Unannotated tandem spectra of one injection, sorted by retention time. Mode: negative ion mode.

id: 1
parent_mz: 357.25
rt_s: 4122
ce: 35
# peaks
187.41 (2)
201.13 (2)
215.05 (4)
241.24 (2)
267.05 (6)
271.25 (6)
276.94 (2)
295.36 (4)
297.02 (2)
299.42 (4)
311.12 (11)
312.19 (4)
313.10 (9)
315.25 (3)
322.01 (2)
323.23 (11)
330.56 (2)
337.36 (2)
339.24 (100)
340.03 (2)
341.18 (44)
342.07 (11)
//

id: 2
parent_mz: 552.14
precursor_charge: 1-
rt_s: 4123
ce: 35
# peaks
201.71 (4)
203.25 (6)
203.97 (5)
219.73 (26)
221.87 (75)
282.04 (3)
321.12 (3)
354.05 (6)
364.27 (3)
373.93 (3)
384.45 (3)
434.06 (3)
452.43 (4)
454.61 (16)
456.16 (100)
478.37 (14)
494.42 (3)
505.39 (4)
506.05 (12)
514.18 (21)
515.83 (37)
516.51 (15)
528.58 (5)
531.80 (6)
532.94 (4)
534.12 (16)
537.21 (5)
542.65 (4)
//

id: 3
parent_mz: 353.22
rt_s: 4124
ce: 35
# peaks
239.28 (2)
255.22 (3)
259.29 (10)
279.21 (4)
307.01 (5)
309.27 (3)
317.11 (8)
318.19 (3)
319.26 (3)
335.26 (100)
337.45 (12)
//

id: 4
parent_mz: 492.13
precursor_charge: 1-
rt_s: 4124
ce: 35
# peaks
345.05 (5)
406.94 (3)
413.05 (3)
420.13 (3)
422.28 (2)
445.62 (19)
454.22 (44)
455.21 (9)
456.22 (100)
457.09 (5)
474.32 (7)
//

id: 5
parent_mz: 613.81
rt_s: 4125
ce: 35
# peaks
261.94 (37)
266.13 (20)
388.25 (48)
390.17 (20)
400.86 (17)
449.57 (43)
450.74 (24)
478.11 (17)
483.44 (61)
487.74 (14)
488.93 (18)
505.79 (15)
510.54 (20)
517.40 (13)
518.25 (47)
522.90 (11)
524.47 (11)
528.89 (29)
545.39 (23)
546.23 (92)
567.41 (100)
568.24 (79)
570.03 (12)
575.14 (14)
575.98 (13)
577.65 (24)
578.29 (21)
595.51 (27)
//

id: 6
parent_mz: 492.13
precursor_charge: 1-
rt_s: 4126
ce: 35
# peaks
403.96 (3)
405.76 (2)
409.76 (3)
424.16 (3)
445.35 (8)
446.42 (12)
447.85 (4)
454.15 (50)
455.18 (7)
456.20 (100)
456.87 (2)
473.50 (3)
474.15 (3)
477.05 (3)
//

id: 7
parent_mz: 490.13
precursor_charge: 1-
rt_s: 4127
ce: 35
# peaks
393.71 (2)
425.20 (2)
443.69 (2)
452.28 (3)
454.17 (100)
455.27 (6)
471.31 (3)
472.45 (5)
//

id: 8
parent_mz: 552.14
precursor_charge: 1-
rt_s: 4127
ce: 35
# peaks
168.85 (4)
201.69 (5)
203.86 (27)
219.83 (15)
221.89 (78)
362.25 (5)
386.10 (7)
417.37 (5)
454.23 (9)
455.36 (33)
456.22 (66)
462.31 (5)
464.12 (7)
478.01 (5)
486.95 (4)
490.22 (5)
492.22 (12)
494.65 (6)
498.02 (6)
505.43 (17)
506.41 (6)
508.87 (7)
514.23 (72)
515.53 (29)
516.17 (100)
528.32 (10)
533.49 (14)
534.47 (16)
//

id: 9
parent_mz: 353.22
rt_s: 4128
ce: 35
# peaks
199.08 (3)
223.38 (5)
257.27 (3)
259.25 (10)
269.39 (4)
293.18 (2)
309.11 (4)
311.33 (3)
315.11 (3)
315.85 (4)
317.30 (12)
335.25 (100)
336.31 (3)
337.38 (17)
//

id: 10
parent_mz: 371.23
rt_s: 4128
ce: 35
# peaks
142.82 (2)
187.35 (2)
228.98 (2)
277.16 (2)
281.13 (2)
283.28 (3)
287.40 (3)
309.13 (3)
311.08 (3)
325.28 (5)
327.10 (7)
335.37 (12)
337.34 (2)
353.23 (100)
355.19 (3)
//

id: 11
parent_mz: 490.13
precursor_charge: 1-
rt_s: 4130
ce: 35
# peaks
404.85 (2)
443.51 (3)
444.13 (2)
444.91 (3)
445.70 (2)
452.17 (6)
454.17 (100)
472.49 (4)
//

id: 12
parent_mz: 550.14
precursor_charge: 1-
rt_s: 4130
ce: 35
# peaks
200.79 (2)
201.91 (19)
219.91 (76)
375.30 (2)
385.09 (2)
415.14 (8)
434.40 (2)
435.29 (5)
454.24 (87)
458.06 (7)
462.06 (8)
476.55 (7)
478.40 (4)
482.94 (2)
495.67 (6)
497.99 (3)
503.96 (3)
505.38 (16)
514.16 (100)
521.70 (2)
532.02 (10)
//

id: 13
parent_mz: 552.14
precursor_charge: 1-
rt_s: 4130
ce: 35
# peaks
203.92 (10)
219.86 (20)
221.38 (15)
222.00 (43)
241.13 (5)
308.19 (5)
329.13 (7)
426.16 (4)
437.32 (8)
444.06 (4)
450.22 (6)
454.19 (8)
455.25 (26)
456.23 (100)
460.28 (4)
462.09 (5)
472.48 (4)
480.16 (6)
489.85 (8)
494.51 (6)
500.39 (6)
505.85 (16)
507.12 (16)
514.22 (46)
515.60 (29)
516.23 (47)
517.41 (4)
533.92 (23)
//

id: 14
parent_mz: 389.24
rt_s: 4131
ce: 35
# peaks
219.26 (5)
232.99 (9)
247.14 (8)
261.15 (4)
272.93 (6)
274.31 (5)
275.57 (5)
283.33 (6)
289.28 (4)
292.49 (6)
307.08 (4)
308.80 (4)
311.48 (4)
313.18 (12)
315.12 (6)
321.46 (7)
327.29 (17)
331.23 (9)
339.20 (5)
343.03 (39)
343.93 (16)
345.06 (12)
351.26 (6)
353.25 (35)
370.76 (8)
371.40 (100)
372.46 (12)
373.49 (4)
//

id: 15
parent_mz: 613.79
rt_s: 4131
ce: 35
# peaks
262.82 (11)
271.31 (10)
286.26 (12)
291.98 (12)
326.71 (28)
360.05 (22)
373.23 (11)
409.33 (33)
436.05 (21)
450.64 (29)
469.35 (34)
471.31 (23)
501.62 (18)
518.25 (12)
521.25 (49)
523.24 (32)
535.66 (25)
545.05 (25)
553.29 (18)
555.52 (14)
561.67 (18)
567.20 (100)
575.12 (22)
577.32 (32)
577.97 (32)
584.86 (19)
586.82 (21)
595.18 (23)
//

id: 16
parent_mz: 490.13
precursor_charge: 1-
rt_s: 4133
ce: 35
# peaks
394.30 (3)
443.94 (6)
446.19 (2)
452.20 (3)
454.19 (100)
455.15 (6)
472.04 (4)
//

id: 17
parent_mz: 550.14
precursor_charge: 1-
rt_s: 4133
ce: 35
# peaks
201.82 (13)
219.06 (8)
219.94 (68)
242.11 (5)
313.99 (3)
325.54 (4)
374.06 (3)
400.35 (4)
414.09 (4)
419.22 (4)
434.36 (4)
435.29 (3)
444.20 (9)
454.22 (100)
462.25 (4)
472.08 (7)
477.65 (6)
483.36 (5)
489.36 (5)
498.12 (5)
504.10 (6)
505.33 (4)
512.23 (9)
514.13 (87)
521.36 (5)
532.05 (6)
540.95 (5)
548.38 (3)
//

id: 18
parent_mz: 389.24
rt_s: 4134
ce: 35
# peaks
144.89 (8)
195.31 (8)
201.18 (8)
204.99 (7)
227.22 (16)
233.16 (16)
259.14 (17)
275.37 (17)
289.20 (16)
299.06 (7)
301.27 (11)
305.19 (7)
309.39 (9)
317.22 (16)
327.38 (13)
329.74 (7)
331.05 (8)
335.32 (8)
343.08 (48)
344.56 (11)
345.28 (12)
346.99 (10)
350.97 (7)
353.35 (27)
354.13 (8)
357.44 (19)
371.25 (100)
372.12 (18)
//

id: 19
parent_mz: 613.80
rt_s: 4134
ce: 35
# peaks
237.08 (8)
243.84 (7)
271.20 (25)
279.23 (12)
301.34 (10)
309.51 (38)
329.28 (11)
411.29 (10)
427.31 (11)
478.10 (7)
501.08 (15)
510.18 (10)
514.55 (15)
518.40 (15)
523.01 (14)
551.06 (9)
555.04 (19)
556.25 (27)
567.05 (87)
568.18 (13)
569.48 (40)
570.23 (10)
571.35 (9)
575.21 (26)
577.27 (35)
578.01 (14)
595.58 (100)
596.77 (51)
//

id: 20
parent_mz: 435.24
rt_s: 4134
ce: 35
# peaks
131.22 (12)
217.16 (7)
227.94 (7)
230.88 (9)
269.20 (9)
279.41 (14)
287.15 (13)
303.23 (7)
305.08 (12)
309.22 (9)
329.04 (12)
339.45 (8)
353.18 (22)
361.59 (15)
377.28 (8)
388.14 (10)
388.87 (22)
389.90 (23)
391.16 (20)
392.42 (40)
398.59 (11)
399.24 (14)
400.33 (100)
405.28 (14)
416.96 (44)
417.88 (21)
419.47 (14)
420.15 (12)
//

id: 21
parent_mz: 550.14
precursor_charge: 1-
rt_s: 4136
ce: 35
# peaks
166.83 (5)
201.87 (16)
219.82 (78)
223.50 (3)
235.92 (2)
278.88 (3)
336.04 (5)
347.58 (4)
367.17 (3)
409.17 (3)
422.12 (2)
454.26 (100)
456.38 (3)
460.12 (3)
460.92 (3)
462.11 (3)
476.29 (5)
482.00 (6)
504.00 (7)
507.16 (7)
509.05 (5)
510.37 (4)
512.05 (11)
514.29 (35)
514.97 (4)
530.44 (3)
531.89 (9)
532.62 (7)
//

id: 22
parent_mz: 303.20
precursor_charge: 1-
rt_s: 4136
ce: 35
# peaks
285.20 (100)
//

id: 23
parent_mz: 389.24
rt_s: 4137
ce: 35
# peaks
171.40 (6)
172.91 (5)
190.89 (5)
201.17 (7)
213.12 (6)
219.19 (5)
227.11 (4)
233.35 (4)
245.03 (4)
257.12 (12)
261.24 (9)
269.09 (6)
275.22 (7)
279.24 (6)
287.37 (4)
289.25 (8)
292.88 (13)
295.29 (6)
303.49 (4)
327.55 (4)
329.34 (4)
335.28 (5)
339.41 (5)
343.18 (60)
344.89 (26)
353.32 (12)
371.21 (100)
373.01 (9)
//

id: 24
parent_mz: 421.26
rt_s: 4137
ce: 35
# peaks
127.05 (10)
154.90 (8)
167.96 (13)
182.76 (16)
201.01 (10)
203.08 (15)
247.10 (20)
257.12 (14)
264.95 (11)
272.14 (13)
281.35 (26)
285.32 (9)
321.23 (13)
325.22 (37)
339.33 (54)
341.46 (16)
345.35 (9)
347.18 (29)
353.05 (43)
357.33 (57)
363.25 (26)
365.42 (14)
375.14 (54)
377.23 (13)
378.09 (18)
385.92 (49)
403.04 (100)
414.18 (9)
//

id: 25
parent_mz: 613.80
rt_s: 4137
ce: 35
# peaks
224.77 (20)
246.69 (24)
251.91 (5)
269.33 (6)
374.30 (6)
414.60 (5)
423.50 (6)
444.70 (11)
454.85 (8)
481.41 (43)
512.95 (28)
518.24 (18)
528.20 (5)
535.50 (7)
539.72 (49)
549.22 (8)
554.47 (15)
560.17 (22)
567.36 (100)
568.11 (10)
569.62 (37)
570.35 (27)
577.27 (29)
581.45 (23)
595.44 (65)
596.30 (29)
604.39 (22)
//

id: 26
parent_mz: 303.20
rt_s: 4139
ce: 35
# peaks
285.26 (100)
287.23 (3)
//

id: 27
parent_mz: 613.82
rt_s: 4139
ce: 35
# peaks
231.03 (8)
325.05 (15)
340.72 (17)
389.38 (12)
393.43 (8)
409.62 (10)
411.29 (8)
412.90 (10)
426.24 (17)
457.11 (13)
470.26 (17)
482.87 (8)
495.17 (17)
508.79 (10)
517.46 (22)
529.26 (29)
545.96 (10)
550.49 (11)
554.74 (23)
567.66 (100)
569.45 (41)
570.22 (7)
577.20 (43)
581.64 (19)
590.28 (26)
595.23 (34)
597.80 (31)
613.49 (24)
//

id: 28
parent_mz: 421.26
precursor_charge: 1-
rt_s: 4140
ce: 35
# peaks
126.89 (3)
130.97 (5)
177.06 (3)
205.12 (3)
226.88 (3)
261.36 (4)
263.84 (4)
273.13 (3)
279.54 (2)
306.14 (14)
325.25 (21)
334.55 (3)
343.28 (11)
353.05 (12)
357.40 (47)
359.12 (5)
361.06 (5)
375.15 (55)
377.20 (17)
378.35 (3)
379.06 (5)
380.31 (3)
383.64 (5)
385.27 (30)
386.09 (26)
392.48 (11)
403.26 (100)
407.02 (3)
//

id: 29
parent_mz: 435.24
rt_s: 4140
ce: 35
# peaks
154.79 (11)
180.82 (11)
182.95 (22)
220.83 (23)
264.24 (10)
277.32 (13)
285.98 (16)
287.00 (22)
305.14 (19)
320.58 (38)
321.33 (12)
331.16 (36)
337.30 (18)
339.31 (17)
344.83 (12)
347.05 (19)
353.59 (22)
371.21 (30)
373.35 (14)
381.23 (23)
388.80 (100)
390.93 (29)
391.59 (25)
399.02 (50)
400.25 (75)
408.21 (10)
416.98 (43)
435.25 (10)
//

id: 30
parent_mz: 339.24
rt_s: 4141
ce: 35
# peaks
182.89 (13)
183.98 (3)
227.05 (3)
253.16 (2)
271.12 (2)
277.98 (2)
279.23 (4)
294.46 (3)
295.34 (4)
303.36 (7)
309.29 (2)
311.20 (3)
321.27 (100)
322.26 (2)
323.39 (12)
339.23 (2)
//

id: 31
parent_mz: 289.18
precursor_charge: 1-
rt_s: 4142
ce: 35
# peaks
271.18 (100)
273.18 (3)
//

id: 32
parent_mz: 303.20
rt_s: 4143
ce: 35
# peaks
285.24 (100)
287.22 (5)
//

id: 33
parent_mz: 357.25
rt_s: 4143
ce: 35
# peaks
171.28 (2)
173.17 (2)
229.40 (3)
243.38 (2)
267.02 (4)
269.34 (3)
271.38 (2)
283.24 (2)
285.32 (7)
295.15 (4)
297.17 (7)
299.17 (2)
311.08 (10)
312.11 (4)
313.34 (5)
322.00 (3)
323.30 (10)
339.28 (100)
341.14 (34)
//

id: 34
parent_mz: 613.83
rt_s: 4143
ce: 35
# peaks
217.80 (17)
331.21 (15)
363.35 (12)
377.25 (9)
399.38 (7)
469.74 (15)
483.07 (19)
484.32 (63)
485.49 (7)
510.16 (22)
515.30 (13)
517.34 (19)
519.22 (27)
520.30 (23)
524.13 (14)
525.19 (11)
546.15 (15)
551.12 (7)
559.35 (70)
567.09 (100)
568.13 (31)
570.55 (13)
573.61 (41)
576.05 (20)
577.34 (69)
586.46 (16)
595.34 (46)
596.02 (8)
//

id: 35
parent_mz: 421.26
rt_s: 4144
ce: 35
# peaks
152.95 (11)
210.86 (13)
243.32 (7)
279.07 (12)
285.36 (6)
292.79 (6)
319.22 (6)
321.29 (6)
325.18 (100)
339.33 (13)
341.20 (15)
343.13 (8)
349.46 (7)
353.05 (12)
357.20 (98)
361.05 (7)
375.09 (60)
375.92 (9)
376.89 (7)
377.87 (7)
378.87 (9)
384.66 (26)
385.42 (18)
386.08 (45)
392.41 (10)
403.07 (46)
404.24 (12)
415.58 (13)
//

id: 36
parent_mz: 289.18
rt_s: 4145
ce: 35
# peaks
271.28 (100)
273.13 (2)
//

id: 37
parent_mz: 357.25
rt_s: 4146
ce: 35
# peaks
171.00 (2)
185.29 (2)
243.19 (3)
257.53 (3)
258.94 (2)
285.50 (2)
311.06 (9)
313.34 (3)
321.25 (4)
322.00 (3)
323.43 (6)
339.27 (100)
339.95 (2)
341.22 (17)
//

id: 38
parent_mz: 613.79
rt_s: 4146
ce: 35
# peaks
242.24 (21)
243.84 (22)
281.89 (64)
332.32 (19)
334.30 (19)
359.19 (33)
362.21 (15)
369.04 (15)
394.25 (29)
449.56 (23)
457.64 (17)
477.44 (15)
481.02 (15)
517.29 (16)
535.37 (42)
541.21 (18)
545.44 (75)
555.81 (22)
559.38 (52)
566.57 (41)
567.34 (72)
568.16 (43)
570.48 (52)
574.33 (46)
575.32 (36)
577.10 (100)
578.40 (49)
595.81 (19)
//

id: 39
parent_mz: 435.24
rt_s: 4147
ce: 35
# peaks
152.91 (8)
182.97 (6)
185.09 (11)
206.86 (11)
207.91 (6)
224.84 (7)
249.07 (16)
257.26 (11)
259.24 (6)
292.05 (11)
321.40 (13)
335.24 (20)
337.39 (7)
353.32 (32)
356.28 (18)
378.44 (10)
389.35 (21)
390.51 (12)
391.31 (17)
393.98 (6)
396.46 (9)
398.13 (17)
399.28 (41)
400.21 (100)
415.17 (6)
417.17 (78)
419.10 (13)
420.24 (24)
//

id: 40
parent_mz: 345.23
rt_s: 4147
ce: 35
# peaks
231.41 (2)
249.22 (7)
255.34 (3)
265.29 (5)
267.34 (3)
271.01 (2)
283.30 (4)
285.13 (7)
291.23 (2)
298.98 (3)
301.20 (7)
309.16 (11)
311.33 (7)
327.30 (100)
//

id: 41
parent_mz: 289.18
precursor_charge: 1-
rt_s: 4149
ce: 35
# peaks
271.21 (100)
//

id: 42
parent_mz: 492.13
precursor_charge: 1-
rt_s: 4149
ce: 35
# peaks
202.68 (2)
345.06 (4)
361.38 (2)
395.99 (3)
410.21 (3)
445.49 (13)
446.20 (5)
447.91 (3)
454.15 (42)
455.65 (20)
456.31 (100)
457.17 (2)
469.15 (6)
472.28 (3)
474.09 (10)
475.38 (3)
477.18 (2)
483.22 (4)
//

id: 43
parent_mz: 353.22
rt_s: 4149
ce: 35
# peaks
241.29 (8)
259.26 (8)
307.04 (2)
309.33 (16)
315.07 (7)
315.99 (4)
317.10 (10)
317.93 (5)
319.32 (3)
335.20 (100)
337.39 (17)
//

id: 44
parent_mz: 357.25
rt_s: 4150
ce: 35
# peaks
165.24 (3)
215.15 (2)
242.91 (3)
263.27 (2)
267.23 (3)
271.29 (2)
283.08 (2)
285.31 (5)
297.23 (2)
311.25 (7)
313.35 (8)
323.32 (8)
337.05 (3)
339.26 (100)
341.25 (12)
//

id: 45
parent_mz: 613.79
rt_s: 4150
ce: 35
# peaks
202.83 (25)
257.10 (9)
289.24 (23)
323.38 (20)
376.03 (21)
409.99 (13)
415.79 (19)
460.17 (19)
469.43 (11)
470.97 (23)
477.37 (34)
485.10 (26)
517.39 (42)
527.25 (22)
530.24 (17)
531.20 (13)
563.67 (68)
567.25 (23)
568.07 (62)
570.37 (24)
577.94 (16)
581.65 (45)
586.89 (13)
595.48 (96)
596.13 (100)
//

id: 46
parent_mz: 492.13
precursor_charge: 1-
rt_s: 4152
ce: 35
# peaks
269.16 (3)
369.50 (3)
388.37 (3)
445.37 (18)
446.38 (4)
454.25 (43)
455.33 (14)
456.21 (100)
457.30 (6)
468.43 (4)
474.06 (4)
475.13 (2)
//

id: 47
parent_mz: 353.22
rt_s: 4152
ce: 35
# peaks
257.23 (4)
259.28 (6)
262.96 (3)
295.31 (3)
309.52 (3)
311.10 (3)
317.02 (6)
317.97 (3)
335.25 (100)
336.42 (4)
337.34 (13)
//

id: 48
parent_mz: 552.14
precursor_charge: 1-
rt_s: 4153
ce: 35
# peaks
201.85 (2)
203.82 (7)
219.94 (7)
220.72 (5)
221.93 (45)
222.87 (3)
268.97 (3)
270.72 (2)
348.19 (2)
390.96 (3)
428.20 (3)
430.27 (2)
454.22 (8)
456.14 (100)
463.99 (4)
478.78 (3)
480.38 (5)
490.20 (3)
491.19 (6)
497.33 (2)
505.82 (4)
508.27 (4)
514.12 (31)
515.40 (12)
516.06 (40)
516.69 (3)
534.14 (24)
534.89 (4)
//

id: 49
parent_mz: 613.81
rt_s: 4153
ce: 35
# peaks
180.91 (11)
251.05 (7)
283.24 (11)
289.72 (7)
325.20 (18)
343.14 (21)
350.93 (12)
414.93 (23)
430.32 (7)
448.94 (14)
479.22 (8)
487.74 (20)
508.14 (21)
510.18 (20)
511.18 (15)
513.04 (18)
522.92 (7)
524.33 (8)
525.03 (28)
528.27 (13)
559.28 (7)
560.49 (10)
567.20 (100)
576.88 (8)
584.20 (12)
591.55 (21)
595.13 (90)
596.04 (14)
//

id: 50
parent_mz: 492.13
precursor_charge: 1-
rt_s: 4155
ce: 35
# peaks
260.18 (6)
272.99 (8)
293.27 (5)
385.11 (11)
404.19 (6)
407.06 (15)
446.25 (4)
454.22 (72)
456.25 (100)
457.43 (4)
464.66 (3)
474.29 (22)
//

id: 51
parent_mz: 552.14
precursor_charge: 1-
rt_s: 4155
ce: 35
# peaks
168.95 (4)
203.81 (19)
219.97 (20)
221.75 (89)
338.05 (5)
339.69 (8)
351.93 (8)
383.30 (6)
405.00 (4)
420.40 (6)
438.33 (5)
454.22 (24)
455.26 (42)
456.31 (92)
462.28 (5)
484.37 (7)
501.60 (10)
505.30 (6)
506.50 (6)
514.18 (46)
515.99 (100)
516.62 (7)
525.06 (5)
528.97 (4)
529.86 (5)
533.51 (14)
534.65 (16)
542.54 (8)
//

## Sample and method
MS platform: LTQ-FT (Thermo Fisher Scientific)
This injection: a blank or control run
Dataset: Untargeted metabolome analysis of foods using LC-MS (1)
